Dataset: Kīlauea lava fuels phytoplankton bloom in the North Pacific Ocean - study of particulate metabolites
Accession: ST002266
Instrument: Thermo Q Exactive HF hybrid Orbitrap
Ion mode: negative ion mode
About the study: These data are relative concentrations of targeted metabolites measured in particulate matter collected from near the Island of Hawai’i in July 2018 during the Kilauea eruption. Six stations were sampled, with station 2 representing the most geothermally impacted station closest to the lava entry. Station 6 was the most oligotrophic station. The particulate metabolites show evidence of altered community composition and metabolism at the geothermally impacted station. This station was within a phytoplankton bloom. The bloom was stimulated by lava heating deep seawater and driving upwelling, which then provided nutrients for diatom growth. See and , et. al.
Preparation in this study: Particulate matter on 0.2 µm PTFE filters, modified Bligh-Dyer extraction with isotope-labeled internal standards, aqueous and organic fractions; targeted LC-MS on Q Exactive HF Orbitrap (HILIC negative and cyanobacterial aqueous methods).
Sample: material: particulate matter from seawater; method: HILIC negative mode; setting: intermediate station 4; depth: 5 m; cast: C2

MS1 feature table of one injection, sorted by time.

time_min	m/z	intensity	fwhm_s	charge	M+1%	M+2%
10.85	338.9664	1.2e5	7	1	15	82
10.85	696.6653	1.1e5	9	-	-	-
10.85	515.9936	1.1e5	11	-	-	-
10.85	693.3370	1.0e5	9	1	27	-
10.85	250.9766	1.0e5	12	-	-	-
10.85	460.9931	9.8e4	12	-	-	-
10.85	461.9914	9.5e4	11	-	-	-
10.85	302.9899	9.3e4	6	-	-	-
10.85	463.9885	8.6e4	11	-	-	-
10.85	199.9699	8.4e4	12	-	-	-
10.85	409.9866	8.2e4	12	-	-	-
10.85	676.9999	7.6e4	10	-	-	-
10.85	697.3315	7.0e4	10	-	-	-
10.85	623.9969	6.8e4	14	1	56	57
10.85	382.4866	6.4e4	9	-	-	-
10.85	489.4921	5.7e4	8	-	-	-
10.85	819.6738	5.2e4	11	-	-	-
10.85	491.4887	4.9e4	11	-	-	-
10.85	488.4932	4.8e4	9	-	-	-
10.85	178.9490	4.6e4	12	-	-	-
10.85	587.9960	4.4e4	11	-	-	-
10.85	841.3358	4.4e4	9	-	-	-
10.85	383.4853	4.2e4	12	-	-	-
10.85	766.0051	4.1e4	9	-	-	-
10.85	605.6637	3.9e4	10	-	-	-
10.85	492.4876	3.7e4	10	-	-	-
10.85	642.9953	3.6e4	8	-	-	-
10.85	445.9880	3.5e4	13	-	-	-
10.85	799.3431	3.4e4	9	-	-	-
10.85	519.9877	3.3e4	10	-	-	-
10.85	568.9963	3.2e4	18	-	-	-
10.85	438.4857	3.0e4	11	-	-	-
10.85	728.0072	2.8e4	8	-	-	-
10.85	497.9922	2.6e4	11	-	-	-
10.85	656.6689	2.4e4	9	-	-	-
10.85	679.6634	2.3e4	9	-	-	-
10.85	380.4894	2.2e4	12	-	-	-
10.85	571.9932	1.9e4	15	-	-	-
10.86	840.0044	1.2e5	12	-	-	-
10.86	331.4804	1.1e5	13	-	-	-
10.86	692.6710	9.9e4	7	1	24	-
10.86	260.0780	9.9e4	8	-	-	-
10.86	658.6665	6.2e4	11	-	-	-
10.86	803.3388	4.8e4	11	-	-	-
10.86	800.0100	4.2e4	8	-	-	-
10.86	252.9738	3.7e4	9	-	-	-
10.86	821.6702	3.4e4	12	-	-	-
10.86	464.3214	3.4e4	8	-	-	-
10.86	487.4952	3.0e4	8	-	-	-
10.86	518.6570	2.8e4	15	3	95	-
10.86	607.6595	2.7e4	9	-	-	-
10.86	733.3327	2.2e4	9	-	-	-
10.86	342.9610	2.2e4	5	-	-	-
10.86	514.6624	2.2e4	9	3	150	-
10.88	82.9530	2.4e5	6	-	-	-
10.88	123.9483	2.2e5	13	-	-	-
10.88	498.9914	1.7e5	10	-	-	-
10.88	91.9656	1.3e5	11	-	-	-
10.88	354.9865	1.2e5	11	-	-	-
10.88	785.0043	9.9e4	10	-	-	-
10.88	552.6601	8.1e4	8	-	-	-
10.88	84.9500	7.9e4	8	-	-	-
10.88	209.9340	7.5e4	8	-	-	-
10.88	840.6703	7.4e4	7	-	-	-
10.88	553.3253	6.9e4	7	-	-	-
10.88	407.9900	6.4e4	11	-	-	-
10.88	444.6562	6.3e4	5	-	-	-
10.88	834.6789	6.1e4	8	-	-	-
10.88	501.6542	6.0e4	8	-	-	-
10.88	678.9976	5.8e4	10	-	-	-
10.88	149.0448	5.8e4	8	-	-	-
10.88	801.3401	5.4e4	11	-	-	-
10.88	381.4881	5.2e4	9	-	-	-
10.88	766.6702	5.2e4	11	-	-	-
10.88	587.3300	5.2e4	10	-	-	-
10.88	804.0034	5.0e4	8	-	-	-
10.88	332.4789	5.0e4	10	-	-	-
10.88	551.3292	4.9e4	10	-	-	-
10.88	782.3410	4.9e4	8	-	-	-
10.88	802.6717	4.8e4	9	-	-	-
10.88	411.9837	4.6e4	10	-	-	-
10.88	835.0119	4.4e4	9	-	-	-
10.88	128.9984	4.3e4	6	-	-	-
10.88	675.0031	4.0e4	7	-	-	-
10.88	481.3244	3.7e4	10	-	-	-
10.88	428.9860	3.7e4	9	-	-	-
10.88	604.3325	3.7e4	8	-	-	-
10.88	768.0022	3.6e4	9	-	-	-
10.88	513.9966	3.5e4	11	-	-	-
10.88	623.3322	3.5e4	10	-	-	-
10.88	481.9896	3.2e4	8	-	-	-
10.88	704.5003	2.8e4	6	-	-	-
10.88	549.9982	2.8e4	10	-	-	-
10.88	696.9978	2.2e4	9	-	-	-
10.88	768.6677	2.2e4	9	-	-	-
10.88	534.3288	2.2e4	8	-	-	-
10.88	698.6633	2.1e4	9	-	-	-
10.88	275.4817	1.8e4	8	-	-	-
10.89	144.9691	3.8e5	12	-	-	-
10.89	288.9092	2.7e5	6	-	-	-
10.89	210.9312	2.7e5	8	-	-	-
10.89	125.9454	2.4e5	12	-	-	-
10.89	498.3257	1.9e5	9	1	14	51
10.89	695.3340	1.8e5	9	1	18	-
10.89	329.4833	1.7e5	12	-	-	-
10.89	356.9837	1.7e5	12	-	-	-
10.89	694.6684	1.7e5	9	1	18	-
10.89	292.8921	1.6e5	7	-	-	-
10.89	497.6603	1.6e5	8	-	-	-
10.89	108.9187	1.6e5	12	-	-	-
10.89	836.6764	1.6e5	10	1	35	87
10.89	694.0028	1.5e5	10	1	23	99
10.89	301.9831	1.5e5	12	-	-	-
10.89	517.9902	1.2e5	9	1	22	-
10.89	233.9243	1.1e5	8	-	-	-
10.89	303.9802	1.1e5	12	-	-	-
10.89	783.0073	9.7e4	10	-	-	-
10.89	246.9825	9.7e4	11	-	-	-
10.89	364.8899	9.5e4	6	-	-	-
10.89	327.4864	9.0e4	10	-	-	-
10.89	500.9883	8.7e4	9	-	-	-
10.89	127.9425	8.6e4	11	-	-	-
10.89	346.8794	8.5e4	6	-	-	-
10.89	641.6653	8.5e4	6	-	-	-
10.89	551.9949	8.1e4	11	-	-	-
10.89	357.9820	8.0e4	10	-	-	-
10.89	348.8759	7.9e4	5	-	-	-
10.89	516.6590	7.8e4	8	-	-	-
10.89	677.6660	7.7e4	8	-	-	-
10.89	496.9946	7.6e4	10	-	-	-
10.89	802.0070	7.5e4	8	-	-	-
10.89	660.6654	7.5e4	6	-	-	-
10.89	604.9983	7.3e4	6	-	-	-
10.89	427.6546	7.3e4	6	-	-	-
10.89	784.3385	7.1e4	11	-	-	-
10.89	783.6729	6.8e4	9	-	-	-
10.89	641.0002	6.7e4	7	-	-	-
10.89	658.0015	6.6e4	9	-	-	-
10.89	642.3299	6.2e4	8	-	-	-
10.89	366.8867	5.9e4	5	-	-	-
10.89	553.9902	5.9e4	9	-	-	-
10.89	426.9889	5.7e4	9	-	-	-
10.89	659.9990	5.7e4	11	-	-	-
10.89	661.9950	5.7e4	4	-	-	-
10.89	659.3341	5.6e4	11	-	-	-
10.89	643.6624	5.6e4	4	-	-	-
10.89	731.0023	5.6e4	8	-	-	-
10.89	644.3275	5.6e4	6	-	-	-
10.89	781.6754	5.5e4	4	3	73	-
10.89	765.3376	5.4e4	9	-	-	-
10.89	732.0004	5.4e4	10	1	52	-
10.89	785.6703	5.4e4	8	-	-	-
10.89	800.6750	5.2e4	12	-	-	-
10.89	678.3318	5.2e4	8	-	-	-
10.89	408.9883	5.1e4	10	-	-	-
10.89	787.0007	4.9e4	12	-	-	-
10.89	606.3291	4.8e4	10	-	-	-
10.89	640.3332	4.6e4	6	-	-	-
10.89	128.5153	4.5e4	4	-	-	-
10.89	837.5078	4.4e4	9	1	70	-
10.89	146.9662	4.4e4	10	-	-	-
10.89	589.3272	4.4e4	8	-	-	-
10.89	786.3346	4.2e4	9	-	-	-
10.89	555.3231	4.2e4	4	-	-	-
10.89	384.4835	4.1e4	10	-	-	-
10.89	767.3371	4.0e4	10	-	-	-
10.89	728.6734	3.9e4	6	-	-	-
10.89	462.3253	3.9e4	8	-	-	-
10.89	818.3436	3.7e4	11	-	-	-
10.89	352.9895	3.5e4	9	-	-	-
10.89	729.3396	3.3e4	11	-	-	-
10.89	764.0077	3.0e4	7	-	-	-
10.89	787.6657	2.9e4	7	-	-	-
10.89	639.0024	2.9e4	8	-	-	-
10.89	533.6608	2.9e4	8	-	-	-
10.89	821.0069	2.8e4	11	-	-	-
10.89	731.3367	2.7e4	11	-	-	-
10.89	311.9022	2.5e4	5	-	-	-
10.89	408.6559	2.5e4	10	-	-	-
10.89	463.6560	2.3e4	8	-	-	-
10.89	541.4975	2.3e4	12	-	-	-
10.89	372.8653	2.3e4	4	-	-	-
10.89	409.3213	1.8e4	8	-	-	-
10.89	199.8697	1.8e4	7	-	-	-
10.89	413.9810	1.6e4	7	-	-	-
10.91	268.9019	1.6e5	6	-	-	-
10.91	330.4819	1.6e5	12	-	-	-
10.91	106.9217	1.5e5	12	-	-	-
10.91	499.6572	1.5e5	11	-	-	-
10.91	174.9531	1.4e5	6	-	-	-
10.91	462.9902	1.4e5	11	-	-	-
10.91	355.9851	1.4e5	11	-	-	-
10.91	270.8984	1.0e5	7	-	-	-
10.91	160.0608	8.3e4	6	-	-	-
10.91	490.4904	8.1e4	10	-	-	-
10.91	235.9200	6.6e4	6	-	-	-
10.91	730.0042	6.4e4	13	-	-	-
10.91	426.3238	6.4e4	3	-	-	-
10.91	212.9274	5.7e4	8	-	-	-
10.91	428.3205	5.7e4	8	-	-	-
10.91	152.8559	5.6e4	14	-	-	-
10.91	358.9807	5.5e4	9	-	-	-
10.91	312.8988	5.5e4	6	-	-	-
10.91	99.0077	5.4e4	8	-	-	-
10.91	621.9998	5.2e4	12	-	-	-
10.91	676.3351	5.0e4	9	-	-	-
10.91	294.8879	4.8e4	5	-	-	-
10.91	435.4897	4.7e4	10	-	-	-
10.91	290.9057	4.7e4	5	-	-	-
10.91	622.6641	4.6e4	6	-	-	-
10.91	305.9773	4.4e4	13	-	-	-
10.91	657.3362	4.3e4	9	-	-	-
10.91	272.8944	4.1e4	5	-	-	-
10.91	550.6629	4.0e4	12	-	-	-
10.91	302.9815	3.6e4	13	-	-	-
10.91	624.6653	3.5e4	8	-	-	-
10.91	639.6694	3.5e4	10	-	-	-
10.91	606.9952	3.5e4	8	-	-	-
10.91	293.8915	3.4e4	6	-	-	-
10.91	171.0292	3.4e4	5	-	-	-
10.91	465.9860	3.2e4	11	-	-	-
10.91	443.9915	3.1e4	9	-	-	-
10.91	479.9923	2.9e4	10	-	-	-
10.91	764.6727	2.9e4	10	-	-	-
10.91	480.6585	2.8e4	12	-	-	-
10.91	748.3371	2.8e4	7	-	-	-
10.91	385.4823	2.7e4	14	-	-	-
10.91	625.3289	2.7e4	13	-	-	-
10.91	691.3405	2.6e4	8	-	-	-
10.91	314.8946	2.5e4	5	-	-	-
10.91	269.9013	2.4e4	7	-	-	-
10.91	608.3266	2.3e4	8	-	-	-
10.91	519.3219	2.3e4	7	-	-	-
10.91	443.3244	2.0e4	8	-	-	-
10.91	154.8560	1.6e4	13	-	-	-
10.92	236.9164	1.4e5	5	-	-	-
10.92	117.0183	1.3e5	36	-	-	-
10.92	299.9860	6.0e4	12	-	-	-
10.92	176.9485	5.9e4	5	-	-	-
10.92	194.8094	5.2e4	9	-	-	-
10.92	446.6536	5.1e4	8	-	-	-
10.92	366.6680	4.7e4	8	-	-	-
10.92	781.0104	4.3e4	8	-	-	-
10.92	819.0075	4.3e4	8	-	-	-
10.92	841.0044	3.9e4	11	-	-	-
10.92	542.4952	3.2e4	14	-	-	-
10.92	300.9843	2.7e4	10	-	-	-
10.92	585.9976	2.6e4	8	-	-	-
10.92	599.4933	2.5e4	12	-	-	-
10.92	93.9220	2.5e4	8	-	-	-
10.92	180.9461	2.3e4	11	-	-	-
10.92	152.8590	1.8e4	7	-	-	-
10.94	436.4884	5.4e4	13	-	-	-
10.94	188.0673	5.0e4	5	-	-	-
10.94	597.4960	4.6e4	12	-	-	-
10.94	661.3307	4.1e4	12	-	-	-
10.94	516.9923	4.0e4	9	3	113	-
10.94	675.6697	3.9e4	11	-	-	-
10.94	804.6689	3.6e4	9	-	-	-
10.94	200.9506	3.4e4	24	-	-	-
10.94	598.4945	3.0e4	14	-	-	-
10.94	429.6515	2.7e4	9	-	-	-
10.94	447.3201	2.7e4	11	-	-	-
10.94	434.4914	2.5e4	14	-	-	-
10.95	145.0610	1.2e5	7	-	-	-
10.95	786.0037	3.7e4	7	-	-	-
10.97	163.0428	2.5e5	7	-	-	-
10.97	149.0712	1.7e5	7	-	-	-
10.97	99.9247	1.3e5	5	-	-	-
10.97	156.8949	3.6e4	7	-	-	-
10.97	191.0193	3.1e4	4	-	-	-
10.99	172.9573	2.7e5	5	-	-	-
10.99	301.1409	2.5e5	6	-	-	-
10.99	136.8799	2.2e5	10	-	-	-
10.99	165.0398	1.8e5	5	-	-	-
10.99	316.7232	1.6e5	6	-	-	-
10.99	129.0183	1.4e5	6	-	-	-
10.99	196.0647	1.2e5	7	-	-	-
10.99	312.7294	1.1e5	3	-	-	-
10.99	251.0776	9.0e4	6	-	-	-
10.99	118.0499	6.4e4	4	-	-	-
10.99	197.9577	5.6e4	4	-	-	-
10.99	257.1145	5.5e4	4	-	-	-
10.99	262.7581	5.4e4	8	-	-	-
10.99	138.9202	5.0e4	7	-	-	-
10.99	179.0555	4.6e4	7	-	-	-
10.99	273.1212	4.5e4	6	-	-	-
10.99	199.9535	4.0e4	4	-	-	-
10.99	225.1242	3.9e4	5	-	-	-
10.99	264.7812	3.8e4	4	-	-	-
11.00	166.8350	3.5e5	4	-	-	-
11.00	233.9245	1.9e5	3	-	-	-
11.00	332.9166	1.9e5	3	-	-	-
11.00	160.8414	1.6e5	5	-	-	-
11.00	287.9121	1.5e5	5	-	-	-
11.00	276.9323	1.5e5	3	-	-	-
11.00	114.9193	1.5e5	4	-	-	-
11.00	162.8384	1.2e5	5	-	-	-
11.00	311.9122	1.1e5	3	-	-	-
11.00	168.8315	1.1e5	6	-	-	-
11.00	177.8594	1.1e5	3	-	-	-
11.00	61.1140	1.1e5	5	-	-	-
11.00	60.8701	9.9e4	5	-	-	-
11.00	180.8591	8.7e4	4	-	-	-
11.00	257.9395	7.5e4	11	-	-	-
11.00	154.8978	6.4e4	8	-	-	-
11.00	211.9312	4.7e4	5	-	-	-
11.00	178.8583	4.3e4	5	-	-	-
11.02	197.8076	3.2e5	15	-	-	-
11.02	60.9828	2.6e5	4	-	-	-
11.02	135.8939	2.3e5	14	-	-	-
11.02	136.8766	2.1e5	6	-	-	-
11.02	138.8745	2.0e5	9	-	-	-
11.02	110.9335	2.0e5	29	-	-	-
11.02	170.8327	1.8e5	18	-	-	-
11.02	114.9350	1.5e5	5	-	-	-
11.02	138.8593	1.5e5	16	-	-	-
11.02	184.8936	1.3e5	7	-	-	-
11.02	186.8908	1.2e5	10	-	-	-
11.02	172.8299	9.8e4	11	-	-	-
11.02	168.9160	7.2e4	5	-	-	-
11.02	137.8910	6.6e4	7	-	-	-
11.02	140.8717	6.4e4	7	-	-	-
11.02	68.9946	6.1e4	14	-	-	-
11.02	202.8686	5.3e4	9	-	-	-
11.03	92.9588	2.8e5	27	1	12	38
11.03	195.8106	2.3e5	15	-	-	-
11.03	199.8047	1.5e5	16	-	-	-
11.03	258.9827	1.3e5	7	-	-	-
11.03	180.8265	3.6e4	5	-	-	-
11.03	121.0434	3.1e4	15	-	-	-
11.05	174.0766	2.3e5	8	-	-	-
11.05	106.0400	2.0e5	7	-	-	-
11.05	176.8168	1.8e5	17	-	-	-
11.05	168.8356	9.0e4	25	-	-	-
11.05	211.7863	6.1e4	18	-	-	-
11.05	159.0657	4.6e4	10	-	-	-
11.05	133.0174	4.0e4	4	-	-	-
11.05	130.0865	3.8e4	6	-	-	-
11.05	132.0558	3.6e4	7	-	-	-
11.06	178.8147	2.6e5	26	-	-	-
11.06	117.0183	1.9e5	30	-	-	-
11.06	180.8125	1.3e5	15	-	-	-
11.06	114.9007	1.2e5	31	-	-	-
11.06	213.7837	1.2e5	12	-	-	-
11.06	184.0069	1.2e5	101	-	-	-
11.06	182.9051	1.0e5	28	-	-	-
11.06	235.0823	8.4e4	8	-	-	-
11.06	215.7812	6.6e4	26	-	-	-
11.06	136.9314	4.8e4	30	-	-	-
11.06	174.9406	4.4e4	12	-	-	-
11.06	109.0398	4.3e4	5	-	-	-
11.06	176.9562	4.1e4	16	-	-	-
11.06	130.8967	4.1e4	7	-	-	-
11.06	208.8847	3.9e4	6	-	-	-
11.06	214.7832	3.6e4	5	-	-	-
11.06	98.9729	3.4e4	5	-	-	-
11.08	166.9273	2.2e5	32	-	-	-
11.08	61.1144	1.8e5	5	-	-	-
11.08	140.9184	1.5e5	28	-	-	-
11.08	88.0393	1.2e5	12	-	-	-
11.08	260.9808	1.2e5	6	-	-	-
11.08	168.9245	1.0e5	20	-	-	-
11.08	61.0028	1.0e5	14	-	-	-
11.08	147.0292	4.7e4	7	-	-	-
11.08	201.8018	4.6e4	6	-	-	-
11.08	116.8985	3.0e4	8	-	-	-
11.09	142.9164	1.8e5	35	-	-	-
11.09	214.0801	1.5e5	14	-	-	-
11.09	91.0581	1.5e5	8	-	-	-
11.09	211.0822	7.2e4	9	-	-	-
11.09	201.0767	3.8e4	8	-	-	-
11.11	88.0029	1.1e5	33	-	-	-
11.11	247.0596	8.4e4	10	-	-	-
11.11	249.0563	6.3e4	6	-	-	-
11.11	212.9283	4.2e4	5	-	-	-
11.11	174.8281	3.9e4	8	-	-	-
11.12	184.9022	6.4e4	6	-	-	-
11.12	61.0085	5.1e4	8	-	-	-
11.14	114.9352	2.2e5	8	-	-	-
11.14	95.9750	8.4e4	6	-	-	-
11.14	175.0606	7.9e4	12	-	-	-
11.14	93.0447	3.0e4	9	-	-	-
11.15	292.0728	1.9e5	11	-	-	-
11.15	199.0375	9.2e4	9	-	-	-
11.15	97.9720	6.6e4	9	-	-	-
11.15	229.0023	5.7e4	6	-	-	-
11.15	116.8989	4.7e4	8	-	-	-
11.15	174.9086	4.3e4	30	-	-	-
11.17	242.0800	2.9e5	9	-	-	-
11.17	112.9846	1.8e5	70	-	-	-
11.17	221.0665	8.9e4	10	-	-	-
11.17	154.0615	8.2e4	10	-	-	-
11.17	273.1210	5.0e4	6	-	-	-
11.19	171.0058	1.5e5	8	-	-	-
11.19	294.0699	7.6e4	7	-	-	-
11.19	195.0507	5.9e4	11	-	-	-
11.19	143.0706	4.8e4	11	-	-	-
11.19	197.0217	4.2e4	8	-	-	-
11.19	149.9618	3.9e4	10	-	-	-
